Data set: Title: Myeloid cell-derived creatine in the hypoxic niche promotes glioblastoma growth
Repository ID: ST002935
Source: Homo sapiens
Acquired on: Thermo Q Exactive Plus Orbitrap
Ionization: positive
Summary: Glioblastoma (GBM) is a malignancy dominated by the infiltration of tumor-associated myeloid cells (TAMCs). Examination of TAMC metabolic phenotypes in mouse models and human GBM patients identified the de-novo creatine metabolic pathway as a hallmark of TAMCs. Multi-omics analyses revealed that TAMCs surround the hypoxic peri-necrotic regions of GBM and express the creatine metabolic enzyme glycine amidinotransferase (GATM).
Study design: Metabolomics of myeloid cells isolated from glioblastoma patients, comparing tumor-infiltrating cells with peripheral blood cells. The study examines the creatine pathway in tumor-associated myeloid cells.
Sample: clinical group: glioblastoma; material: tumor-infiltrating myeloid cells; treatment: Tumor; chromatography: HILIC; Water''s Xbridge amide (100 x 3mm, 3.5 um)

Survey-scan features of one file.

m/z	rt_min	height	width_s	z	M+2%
126.091	5.40	1.3e4	18	-	-
208.154	5.44	1.9e5	16	1	-
482.324	5.44	1.2e5	8	-	-
188.166	5.44	2.6e4	27	-	-
168.052	5.44	2.5e4	35	-	-
279.093	5.44	2.5e4	41	-	-
180.044	5.44	1.8e4	29	-	-
167.090	5.44	1.6e4	42	-	-
260.761	5.44	1.5e4	31	-	-
122.547	5.44	1.3e4	14	-	-
157.133	5.44	1.3e4	12	-	-
480.308	5.47	6.9e4	10	-	-
420.966	5.47	1.3e4	19	-	-
186.149	5.47	1.1e4	15	-	-
207.028	5.50	2.4e4	18	-	-
155.154	5.53	4.7e4	81	-	-
167.082	5.53	3.1e4	29	-	-
228.232	5.53	2.8e4	10	-	-
183.124	5.53	2.7e4	25	-	-
454.293	5.53	2.7e4	10	-	-
218.034	5.53	2.2e4	35	-	-
226.085	5.53	2.1e4	44	-	-
347.335	5.53	2.1e4	62	-	-
112.896	5.57	2.9e5	65	-	-
246.206	5.57	9.7e4	33	-	-
156.138	5.57	5.7e4	12	-	-
244.787	5.57	3.5e4	82	-	-
561.259	5.57	3.4e4	14	-	-
452.277	5.57	3.4e4	12	-	-
562.344	5.57	3.3e4	16	2	-
572.807	5.57	3.0e4	14	-	-
541.262	5.57	2.8e4	16	-	-
200.043	5.57	2.2e4	43	-	-
169.097	5.57	2.1e4	33	-	-
70.065	5.60	1.8e5	171	-	-
200.164	5.60	4.7e4	29	-	-
540.331	5.60	3.7e4	20	-	-
98.071	5.60	2.8e4	44	-	-
214.939	5.60	2.5e4	16	-	-
212.839	5.60	2.4e4	16	-	-
